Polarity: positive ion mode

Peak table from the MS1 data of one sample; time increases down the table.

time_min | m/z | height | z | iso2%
17.37 | 421.332 | 1.4e1 | - | -
17.37 | 742.733 | 1.3e1 | - | -
17.38 | 596.620 | 6.2e1 | - | -
17.38 | 524.523 | 4.6e1 | - | -
17.38 | 647.607 | 4.2e1 | - | -
17.38 | 666.700 | 3.4e1 | - | -
17.38 | 539.538 | 3.4e1 | - | -
17.38 | 525.519 | 3.1e1 | - | -
17.38 | 691.520 | 3.0e1 | - | -
17.38 | 558.506 | 2.9e1 | - | -
17.38 | 406.335 | 2.6e1 | - | -
17.38 | 521.492 | 2.6e1 | - | -
17.38 | 408.363 | 1.4e1 | - | -
17.39 | 628.577 | 3.7e1 | - | -
17.39 | 586.536 | 3.6e1 | - | -
17.39 | 562.538 | 5.0e1 | - | -
17.39 | 645.617 | 3.9e1 | - | -
17.39 | 587.521 | 3.0e1 | - | -
17.39 | 452.414 | 2.0e1 | - | -
17.39 | 526.424 | 1.8e1 | - | -
17.40 | 553.553 | 3.7e1 | - | -
17.40 | 621.438 | 2.9e1 | - | -
17.40 | 543.470 | 1.7e1 | - | -
17.41 | 616.584 | 5.7e1 | - | -
17.41 | 672.638 | 4.0e1 | - | -
17.41 | 680.697 | 3.7e1 | - | -
17.41 | 146.987 | 3.2e1 | - | -
17.41 | 777.566 | 2.0e1 | - | -
17.41 | 335.291 | 1.4e1 | - | -
17.42 | 616.572 | 6.0e1 | - | -
17.42 | 644.619 | 5.2e1 | - | -
17.42 | 675.665 | 3.7e1 | - | -
17.42 | 511.501 | 2.3e1 | - | -
17.42 | 719.734 | 1.7e1 | - | -
17.42 | 410.344 | 1.4e1 | - | -
17.42 | 444.346 | 1.3e1 | - | -
17.42 | 124.090 | 1.3e1 | - | -
17.42 | 495.475 | 1.3e1 | - | -
17.43 | 605.580 | 4.8e1 | - | -
17.43 | 524.518 | 4.7e1 | - | -
17.43 | 642.599 | 3.9e1 | - | -
17.43 | 670.615 | 3.6e1 | - | -
17.43 | 709.536 | 3.4e1 | - | -
17.43 | 443.341 | 2.7e1 | - | -
17.43 | 694.700 | 2.7e1 | - | -
17.43 | 497.485 | 2.0e1 | - | -
17.43 | 265.974 | 1.7e1 | - | -
17.43 | 514.535 | 1.6e1 | - | -
17.43 | 713.683 | 1.3e1 | - | -
17.44 | 621.610 | 5.5e1 | - | -
17.44 | 651.666 | 3.1e1 | - | -
17.44 | 587.529 | 2.6e1 | - | -
17.44 | 765.532 | 2.5e1 | - | -
17.44 | 273.174 | 2.1e1 | - | -
17.45 | 538.533 | 5.5e1 | - | -
17.45 | 771.480 | 5.2e1 | - | -
17.45 | 813.495 | 4.5e1 | 1 | -
17.45 | 565.552 | 4.5e1 | - | -
17.45 | 656.622 | 3.7e1 | - | -
17.45 | 599.522 | 3.3e1 | - | -
17.45 | 391.298 | 2.1e1 | - | -
17.45 | 510.500 | 4.0e1 | - | -
17.45 | 534.496 | 3.7e1 | - | -
17.45 | 657.617 | 2.3e1 | - | -
17.45 | 689.668 | 2.0e1 | - | -
17.45 | 518.469 | 1.7e1 | - | -
17.45 | 466.434 | 1.7e1 | - | -
17.46 | 593.582 | 5.4e1 | - | -
17.46 | 506.476 | 2.4e1 | - | -
17.46 | 480.459 | 2.0e1 | - | -
17.47 | 577.543 | 4.2e1 | - | -
17.47 | 649.652 | 3.7e1 | - | -
17.47 | 533.488 | 2.9e1 | - | -
17.47 | 520.483 | 2.8e1 | - | -
17.47 | 621.443 | 2.7e1 | - | -
17.47 | 544.487 | 2.3e1 | - | -
17.47 | 639.538 | 1.8e1 | - | -
17.48 | 550.531 | 5.2e1 | - | -
17.48 | 512.523 | 3.0e1 | - | -
17.48 | 728.706 | 1.9e1 | - | -
17.49 | 596.617 | 5.9e1 | - | -
17.49 | 536.518 | 5.0e1 | - | -
17.49 | 413.281 | 3.3e1 | - | -
17.49 | 559.500 | 3.1e1 | - | -
17.49 | 584.611 | 2.5e1 | - | -
17.49 | 531.476 | 2.0e1 | - | -
17.49 | 584.499 | 1.7e1 | - | -
17.49 | 513.412 | 1.7e1 | - | -
17.50 | 526.529 | 4.2e1 | - | -
17.50 | 522.502 | 4.2e1 | - | -
17.50 | 542.565 | 2.4e1 | - | -
17.50 | 671.623 | 2.4e1 | - | -
17.50 | 607.599 | 5.7e1 | - | -
17.50 | 661.474 | 4.9e1 | - | -
17.50 | 628.585 | 4.3e1 | - | -
17.50 | 678.692 | 4.1e1 | - | -
17.50 | 663.462 | 3.9e1 | - | -
17.50 | 603.558 | 3.8e1 | - | -
17.50 | 557.470 | 2.6e1 | - | -
17.50 | 651.681 | 2.3e1 | - | -
